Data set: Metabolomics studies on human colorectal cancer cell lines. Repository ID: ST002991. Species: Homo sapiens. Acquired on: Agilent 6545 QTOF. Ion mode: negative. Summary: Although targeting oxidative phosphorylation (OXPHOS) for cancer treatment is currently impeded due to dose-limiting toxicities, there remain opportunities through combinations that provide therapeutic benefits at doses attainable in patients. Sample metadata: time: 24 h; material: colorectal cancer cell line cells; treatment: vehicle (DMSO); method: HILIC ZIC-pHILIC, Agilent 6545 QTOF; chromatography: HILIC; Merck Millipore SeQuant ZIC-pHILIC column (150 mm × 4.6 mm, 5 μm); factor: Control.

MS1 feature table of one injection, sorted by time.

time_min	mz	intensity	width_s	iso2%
7.18	66.010	6.4e3	38	-
7.18	127.053	6.3e3	4	-
7.18	143.035	6.2e3	4	-
7.18	173.081	6.0e3	5	-
7.18	243.123	5.6e3	4	-
7.18	217.107	5.3e3	5	-
7.18	185.045	5.3e3	3	-
7.18	245.102	5.3e3	4	-
7.18	101.061	5.2e3	3	-
7.18	117.055	5.2e3	3	-
7.18	229.107	5.0e3	3	-
7.18	259.118	5.0e3	3	-
7.18	231.086	4.9e3	4	-
7.18	260.149	4.9e3	4	-
7.18	317.158	4.8e3	3	-
7.18	229.069	4.7e3	4	-
7.18	230.139	4.7e3	3	-
7.18	213.076	4.7e3	4	-
7.18	242.175	4.6e3	4	-
7.18	199.061	4.6e3	3	-
7.18	309.101	4.4e3	4	-
7.18	215.092	4.4e3	4	-
7.18	211.097	4.3e3	4	-
7.18	185.082	4.3e3	6	-
7.18	233.102	4.3e3	4	-
7.18	235.170	4.3e3	4	-
7.18	203.111	4.3e3	4	-
7.18	243.179	4.2e3	4	-
7.18	172.986	4.2e3	3	-
7.18	188.092	4.1e3	3	-
7.18	157.012	4.1e3	3	-
7.18	273.133	4.1e3	5	-
7.18	99.021	4.1e3	3	-
7.18	514.673	4.0e3	3	-
7.18	143.071	3.9e3	3	-
7.18	189.112	3.6e3	4	-
7.18	87.008	3.6e3	22	-
7.18	152.986	3.6e3	3	-
7.18	148.044	3.6e3	3	-
7.18	113.061	3.6e3	7	-
7.18	943.531	3.4e3	4	-
7.18	79.958	3.4e3	5	-
7.18	217.073	3.4e3	3	-
7.18	83.062	3.4e3	3	-
7.18	142.052	3.3e3	3	-
7.18	141.056	3.3e3	3	-
7.18	159.102	3.3e3	3	-
7.18	241.162	3.2e3	5	-
7.18	261.132	3.1e3	4	-
7.18	229.126	3.1e3	3	-
7.18	173.117	3.0e3	3	-
7.18	388.199	3.0e3	3	-
7.18	199.096	2.9e3	4	-
7.18	125.061	2.7e3	3	-
7.18	169.051	2.7e3	3	-
7.18	99.045	2.6e3	13	-
7.18	157.122	2.6e3	3	-
7.18	161.081	2.6e3	5	-
7.18	169.086	2.5e3	3	-
7.18	131.035	2.4e3	3	-
7.18	258.169	2.4e3	4	-
7.18	215.055	2.4e3	5	-
7.18	329.117	2.4e3	9	-
7.18	327.142	2.4e3	3	-
7.18	159.066	2.4e3	4	-
7.18	257.102	2.4e3	5	-
7.18	273.096	2.2e3	3	-
7.18	179.071	2.1e3	3	-
7.18	1052.334	2.1e3	3	-
7.18	402.212	2.1e3	3	-
7.18	347.168	2.0e3	4	-
7.18	123.045	1.9e3	3	-
7.19	178.066	9.1e3	3	-
7.19	189.076	8.2e3	4	-
7.19	99.009	7.4e3	5	-
7.19	192.066	7.2e3	3	-
7.19	216.142	5.8e3	3	-
7.19	129.070	5.7e3	4	-
7.19	125.004	5.4e3	3	-
7.19	257.138	5.0e3	4	-
7.19	182.013	4.7e3	5	-
7.19	189.093	4.4e3	3	-
7.19	158.082	4.2e3	4	-
7.19	201.077	4.1e3	5	-
7.19	319.139	4.1e3	3	-
7.19	171.082	3.9e3	3	-
7.19	344.999	3.8e3	42	-
7.19	89.024	3.6e3	3	-
7.19	331.140	3.6e3	3	-
7.19	287.149	3.4e3	4	-
7.19	345.153	3.4e3	3	-
7.19	296.082	3.4e3	3	-
7.19	333.151	3.3e3	4	-
7.19	127.075	3.3e3	3	-
7.19	182.031	3.1e3	3	-
7.19	175.096	2.9e3	3	-
7.19	183.066	2.8e3	5	-
7.19	203.055	2.8e3	3	-
7.19	344.208	2.7e3	3	-
7.19	125.097	2.7e3	3	-
7.19	219.086	2.7e3	5	-
7.19	144.030	2.4e3	3	-
7.19	323.112	2.3e3	3	-
7.19	1002.320	2.2e3	3	-
7.23	98.956	2.2e3	12	-
7.26	120.053	5.2e3	10	-
7.27	92.026	1.9e3	9	-
7.33	251.103	2.2e3	13	-
7.34	247.459	3.7e3	6	-
7.34	217.083	2.2e3	22	-
7.38	165.000	2.1e3	29	-
7.38	169.098	2.1e3	16	-
7.40	233.039	2.5e3	22	-
7.40	189.032	2.2e3	7	-
7.45	352.097	6.4e3	11	-
7.45	171.041	2.0e3	14	-
7.46	344.062	2.2e3	29	-
7.49	93.046	4.3e3	19	-
7.49	603.987	2.9e3	7	-
7.49	339.222	2.1e3	10	-
7.52	247.451	3.9e3	8	-
7.52	418.099	3.8e3	5	-
7.52	293.197	2.3e3	41	-
7.52	267.091	2.3e3	20	-
7.53	265.148	2.4e3	54	-
7.53	295.002	2.1e3	20	-
7.53	357.932	1.9e3	37	-
7.54	255.086	2.4e3	20	-
7.54	202.108	2.0e3	14	-
7.55	189.036	2.5e3	22	-
7.55	180.034	2.1e3	15	-
7.57	137.050	6.5e3	19	-
7.57	436.111	3.2e3	16	-
7.59	594.988	1.9e3	4	-
7.61	560.899	7.3e3	11	-
7.63	191.099	3.1e3	26	-
7.63	93.058	2.2e3	14	-
7.67	94.005	2.5e3	74	-
7.67	544.992	2.4e3	6	-
7.68	188.035	7.1e3	45	-
7.69	134.006	7.1e3	21	-
7.69	112.015	5.9e3	46	-
7.69	494.993	3.1e3	6	-
7.69	339.220	2.8e3	16	-
7.69	326.031	2.6e3	138	-
7.71	191.083	6.4e3	25	-
7.71	80.965	3.2e3	20	-
7.71	281.003	3.1e3	5	-
7.72	325.205	5.2e3	36	-
7.72	326.029	2.2e3	7	-
7.72	92.025	2.1e3	12	-
7.73	120.053	5.2e3	20	-
7.73	144.061	2.1e3	23	-
7.75	144.045	3.9e3	22	-
7.75	112.028	3.0e3	45	-
7.76	177.038	5.3e3	24	-
7.76	188.052	3.8e3	38	-
7.76	789.990	1.9e3	5	-
7.78	603.987	3.2e3	12	-
7.78	471.965	2.9e3	7	-
7.79	79.958	2.1e3	15	-
7.80	138.941	2.2e3	20	-
7.81	560.900	7.6e3	5	-
7.81	380.904	2.2e3	124	-
7.81	138.019	2.0e3	20	-
7.82	594.990	2.2e3	5	-
7.84	168.066	8.7e3	17	-
7.84	344.062	2.6e3	12	-
7.84	255.252	2.6e3	138	-
7.85	352.098	8.1e3	14	-
7.86	247.455	3.8e3	9	-
7.87	168.082	4.4e3	20	-
7.87	379.932	1.9e3	97	-
7.89	444.997	3.4e3	12	-
7.89	187.108	2.2e3	32	-
7.89	150.056	2.0e3	14	-
7.90	189.035	2.4e3	16	-
7.90	81.046	2.0e3	14	-
7.91	198.971	2.5e3	133	-
7.91	250.978	2.2e3	13	-
7.93	434.100	4.7e3	56	-
7.94	220.936	2.3e3	185	-
7.94	223.170	2.1e3	49	-
7.96	326.030	2.6e3	18	-
7.96	353.101	2.2e3	32	-
7.98	120.053	5.0e3	3	-
7.98	434.123	2.5e3	7	-
8.02	603.986	2.8e3	4	-
8.08	436.110	3.2e3	9	-
8.08	544.992	2.6e3	9	-
8.08	250.980	2.3e3	10	-
8.11	471.966	3.6e3	16	-
8.11	165.000	2.1e3	40	-
8.12	560.900	7.2e3	23	-
8.12	302.928	2.1e3	79	-
8.13	498.979	2.3e3	5	-
8.14	339.221	2.9e3	30	-
8.16	297.173	2.4e3	40	-
8.17	416.112	3.6e3	23	-
8.20	136.991	2.2e3	18	-
8.22	344.062	2.5e3	26	-
8.24	172.098	4.1e3	24	-
8.24	293.196	2.4e3	15	-
8.24	242.961	2.2e3	64	-
8.24	257.925	2.1e3	18	-
8.28	120.053	5.3e3	24	-
8.28	239.157	3.2e3	3	-
8.28	204.913	2.2e3	22	-
8.29	251.030	2.3e3	22	-
8.29	331.001	2.2e3	22	-
8.30	544.992	2.5e3	5	-
8.30	373.103	2.1e3	29	-
8.31	297.174	2.0e3	7	-
8.32	471.966	3.4e3	5	-
8.32	208.025	2.0e3	45	-
8.34	498.979	2.5e3	7	-
8.34	172.114	2.2e3	24	-
8.38	242.961	2.0e3	30	-
8.42	138.941	2.2e3	24	-
8.43	277.017	2.0e3	16	-
8.46	394.998	4.1e3	45	-
8.48	352.098	9.3e3	11	-
8.49	252.034	7.9e3	211	-
8.49	560.899	6.9e3	7	-
8.49	122.982	2.0e3	16	-
8.50	258.940	3.2e3	176	-
8.50	594.989	2.0e3	9	-
8.51	434.099	4.9e3	135	-
8.52	280.903	2.5e3	153	-
8.53	188.062	2.7e3	7	-
8.53	357.932	2.0e3	150	-
8.56	498.953	5.1e3	176	-
8.56	471.966	3.6e3	10	-
8.56	138.019	2.3e3	49	-
8.57	562.899	3.4e3	7	-
8.58	189.033	2.6e3	36	-
8.59	297.174	2.4e3	39	-
8.59	108.020	2.2e3	27	-
8.60	416.111	4.1e3	5	-
8.60	400.054	3.6e3	32	-
8.61	325.205	5.2e3	83	-
8.61	240.085	2.7e3	22	-
8.61	217.119	2.6e3	89	-
8.61	329.114	2.0e3	86	-
8.62	191.017	2.1e3	28	-
8.64	199.007	2.2e3	30	-
8.65	323.079	2.3e3	34	-
8.66	223.170	2.0e3	55	-
8.67	120.053	5.1e3	18	-
8.68	436.087	7.2e3	209	-
8.68	297.153	4.7e3	210	-
8.69	187.078	8.9e3	31	-
8.69	828.990	3.3e3	783	-
8.69	169.098	2.6e3	51	-
8.70	311.188	5.7e3	206	-
8.70	344.041	4.9e3	115	-
8.71	250.977	2.6e3	14	-
8.71	320.895	2.5e3	93	-
8.73	344.063	2.9e3	14	-
8.73	253.018	2.4e3	18	-
8.73	326.051	1.9e3	18	-
8.74	322.098	6.5e3	32	-
8.75	560.899	7.0e3	17	-
8.75	544.993	2.6e3	12	-
8.76	391.093	2.7e3	256	-
8.77	339.221	3.0e3	33	-
8.77	331.001	2.3e3	16	-
8.77	133.992	2.2e3	7	-
8.78	471.965	3.9e3	7	-
8.78	188.060	2.6e3	10	-
8.78	293.196	2.4e3	70	-
8.79	352.098	9.3e3	9	-
8.79	87.020	2.2e3	23	-
8.80	444.996	3.7e3	19	-
8.80	494.993	2.8e3	4	-
8.82	302.928	2.2e3	31	-
8.84	342.025	3.6e3	114	-
8.84	247.460	3.6e3	7	-
8.84	498.978	2.5e3	25	-
8.86	416.112	3.9e3	24	-
8.88	295.003	2.7e3	71	-
8.88	599.156	2.7e3	130	-
8.92	373.082	3.1e3	26	-
8.92	344.061	2.8e3	10	-
8.92	242.961	1.9e3	68	-
8.93	239.158	3.7e3	56	-
8.93	87.009	3.4e3	40	-
8.93	172.974	3.1e3	83	-
8.93	189.037	2.1e3	5	-
8.93	340.202	2.0e3	26	-
8.93	81.046	2.0e3	28	-
8.94	265.148	2.6e3	66	-
8.95	251.030	2.3e3	43	-
9.01	471.966	3.3e3	10	-
9.01	189.033	2.8e3	19	-
9.05	115.934	2.6e3	59	-
9.05	339.221	2.5e3	12	-
9.06	111.000	3.4e3	57	-
9.08	544.991	2.8e3	14	-
9.08	208.026	2.0e3	35	-
9.09	418.098	3.8e3	13	-
9.10	195.033	4.5e3	28	-
9.12	347.104	2.6e3	142	-
9.14	110.976	5.4e3	23	-
9.14	326.035	2.6e3	5	-
9.14	250.980	2.4e3	11	-
9.15	187.078	3.4e3	14	-
9.15	195.050	2.4e3	27	-
9.15	138.001	2.0e3	9	-
9.18	120.053	4.9e3	22	-
9.18	197.957	2.2e3	8	-
9.19	373.082	2.8e3	83	-
9.19	99.045	2.0e3	91	-
9.20	96.978	2.2e3	35	-
9.20	199.007	2.1e3	53	-
9.20	138.019	2.0e3	22	-
9.22	400.077	3.5e3	8	-
9.22	84.021	2.6e3	40	-
9.23	189.033	3.0e3	65	-
9.24	560.900	7.0e3	35	-
9.24	434.122	2.6e3	20	-
9.24	244.119	2.4e3	42	-
9.26	244.099	4.3e3	26	-
9.26	392.091	3.9e3	39	-
9.26	372.098	2.3e3	164	-
9.27	342.025	3.2e3	99	-
9.28	233.020	5.2e3	239	-
9.28	544.294	4.1e3	27	-
9.28	331.001	2.5e3	45	-
9.29	400.054	7.7e3	32	-
9.29	220.109	4.8e3	27	-
9.29	438.241	3.8e3	7	-
9.29	282.102	3.4e3	27	-
9.29	240.103	3.2e3	30	-
9.29	233.039	3.0e3	128	-
9.29	250.976	2.2e3	16	-
9.30	262.067	3.8e3	27	-
9.31	295.003	2.8e3	72	-
9.31	456.260	2.1e3	21	-
9.32	88.052	6.0e3	28	-
9.32	416.111	3.8e3	16	-
9.32	444.203	2.1e3	16	-
9.32	558.310	2.1e3	34	-
9.33	445.200	5.2e3	24	-
9.33	325.205	5.1e3	92	-
9.33	344.048	4.0e3	3	-
9.33	459.195	2.4e3	21	-
9.35	240.085	6.2e3	30	-
9.35	530.279	5.1e3	29	-
9.36	392.068	6.2e3	40	-
9.36	104.012	3.6e3	82	-
9.36	494.993	2.9e3	4	-
9.36	297.173	2.5e3	26	-
9.37	146.096	6.3e3	28	-
9.37	399.058	2.4e3	34	-
9.37	401.057	2.3e3	28	-
9.38	253.018	2.6e3	122	-
9.38	498.978	2.3e3	7	-
9.39	445.224	3.3e3	16	-
9.39	226.089	2.9e3	25	-
9.40	103.999	7.3e3	74	-
9.40	571.187	5.5e3	34	-
9.40	321.102	4.0e3	36	-
9.40	220.126	2.3e3	8	-
9.40	133.992	2.3e3	148	-
9.40	544.320	2.0e3	10	-
9.40	84.009	2.0e3	13	-
9.41	400.077	4.4e3	10	-
9.42	321.080	6.8e3	34	-
9.42	211.115	2.2e3	20	-
9.44	211.097	3.8e3	29	-
9.44	456.235	3.7e3	29	-
9.45	353.100	2.8e3	74	-
9.45	265.148	2.4e3	89	-
9.45	144.030	2.1e3	28	-
9.48	256.060	2.0e3	8	-
9.50	344.047	3.6e3	12	-
9.53	281.003	3.7e3	87	-
9.54	191.018	2.0e3	44	-
9.55	86.012	8.9e3	588	-
9.55	400.077	3.6e3	5	-
9.57	416.112	3.8e3	7	-
9.57	344.061	2.9e3	5	-
9.57	60.019	2.2e3	89	-
9.57	498.978	2.0e3	5	-
9.58	60.010	3.6e3	48	-
9.58	164.034	3.2e3	80	-
9.59	353.101	2.3e3	9	-
9.59	165.003	2.0e3	11	-
9.62	471.966	3.2e3	25	-
9.62	329.115	2.2e3	94	-
9.63	603.986	2.8e3	3	-
9.63	342.047	2.0e3	14	-
9.63	141.924	1.9e3	40	-
9.65	444.996	3.4e3	14	-
9.65	544.990	2.5e3	7	-
9.66	347.103	2.3e3	74	-
9.67	164.018	6.2e3	6	-
9.67	581.959	2.5e3	424	-
9.67	326.050	2.1e3	27	-
